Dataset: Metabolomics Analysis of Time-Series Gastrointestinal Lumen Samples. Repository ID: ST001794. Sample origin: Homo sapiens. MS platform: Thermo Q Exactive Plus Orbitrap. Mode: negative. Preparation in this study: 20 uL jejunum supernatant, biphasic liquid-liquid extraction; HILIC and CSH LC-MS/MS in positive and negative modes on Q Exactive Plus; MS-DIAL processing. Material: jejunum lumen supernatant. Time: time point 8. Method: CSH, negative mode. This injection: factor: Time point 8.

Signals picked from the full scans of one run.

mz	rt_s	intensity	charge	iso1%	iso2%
144.9728	106	1.8e5	-	-	-
262.0197	106	1.5e5	-	-	-
292.9448	106	1.3e5	-	-	-
494.3233	106	1.3e5	-	-	-
171.1374	106	1.2e5	-	-	-
232.9232	106	9.7e5	-	-	-
554.3441	106	6.0e5	1	41	-
142.9772	106	3.3e5	-	-	-
202.9441	106	2.7e5	-	-	-
286.9106	106	2.7e5	-	-	-
234.9194	106	2.5e5	-	-	-
469.2637	106	1.8e5	-	-	-
143.1060	106	1.6e5	-	-	-
215.0031	107	2.6e5	-	-	-
431.2994	107	2.2e5	-	-	-
485.3214	107	1.5e5	-	-	-
209.9329	107	1.4e5	-	-	-
212.0990	107	1.4e5	-	-	-
212.0432	107	1.3e5	-	-	-
220.0188	107	1.3e5	-	-	-
407.2552	107	2.6e5	-	-	-
461.2767	107	2.5e5	-	-	-
233.9228	107	1.5e5	-	-	-
466.2917	107	8.9e5	1	21	-
241.2160	107	7.3e5	-	-	-
369.2391	107	6.0e5	1	26	-
635.5056	107	5.4e5	1	37	-
488.2815	107	3.9e5	-	-	-
387.2140	107	1.8e5	-	-	-
451.2809	107	1.5e5	-	-	-
445.2196	107	1.4e5	-	-	-
218.0051	107	1.2e5	-	-	-
399.2189	108	1.3e6	1	24	86
477.1960	108	1.3e6	1	30	20
607.4712	108	5.5e5	-	-	-
313.2161	108	4.3e5	-	-	-
447.2170	108	3.2e5	-	-	-
467.2368	108	2.6e5	-	-	-
341.2049	108	2.3e5	-	-	-
325.2134	108	1.8e5	-	-	-
212.0161	108	1.3e6	1	12	-
339.2080	108	7.1e5	-	-	-
361.1901	108	4.9e5	1	16	39
371.2187	108	4.1e5	-	-	-
629.4524	108	3.2e5	-	-	-
212.0194	109	1.2e6	1	13	-
403.2100	109	6.7e5	-	-	-
399.2733	109	2.4e5	-	-	-
211.2252	109	2.2e5	-	-	-
210.0581	109	2.2e5	-	-	-
135.0342	109	2.0e5	-	-	-
212.0956	110	2.1e5	-	-	-
631.4917	110	2.0e5	-	-	-
256.2350	110	1.3e5	-	-	-
462.2970	110	4.0e5	1	33	-
419.2552	110	5.3e5	-	-	-
244.0634	110	2.8e5	-	-	-
254.9596	110	2.5e5	-	-	-
396.9290	110	2.0e5	-	-	-
418.9114	110	1.4e5	-	-	-
236.9701	110	1.2e5	-	-	-
140.9993	111	7.4e5	-	-	-
261.1332	111	4.2e5	-	-	-
137.0257	111	2.7e5	-	-	-
163.1111	111	1.9e5	-	-	-
393.2610	111	1.8e5	-	-	-
325.1825	111	1.7e5	-	-	-
213.1349	111	1.5e5	-	-	-
370.2577	111	1.3e5	-	-	-
299.0048	111	1.2e5	-	-	-
158.9738	112	7.4e5	-	-	-
577.3570	112	4.5e5	1	48	-
314.9263	112	2.9e5	-	-	-
311.1673	112	2.2e5	-	-	-
451.2321	112	1.3e5	-	-	-
292.8901	112	1.9e5	-	-	-
374.8930	112	1.9e5	-	-	-
246.9799	112	1.5e5	-	-	-
414.8858	112	1.4e5	-	-	-
553.3129	112	2.3e5	-	-	-
212.0513	112	1.7e5	-	-	-
569.4149	113	3.2e5	-	-	-
137.0258	113	3.1e5	-	-	-
323.2191	113	1.8e5	-	-	-
176.9476	114	6.3e5	-	-	-
212.0145	114	1.2e6	-	-	-
337.1904	114	8.2e5	-	-	-
348.2216	114	5.7e5	-	-	-
663.4556	115	1.0e6	-	-	-
583.4589	115	1.0e6	-	-	-
612.5083	115	8.8e5	-	-	-
464.2812	115	8.5e5	-	-	-
139.8678	116	5.8e5	-	-	-
455.1915	116	4.5e5	-	-	-
423.2176	116	3.9e5	-	-	-
365.2259	117	1.3e6	1	16	-
443.2371	118	7.1e5	-	-	-
140.9996	118	7.4e5	-	-	-
253.2159	118	6.7e5	-	-	-
137.0257	118	3.7e5	-	-	-
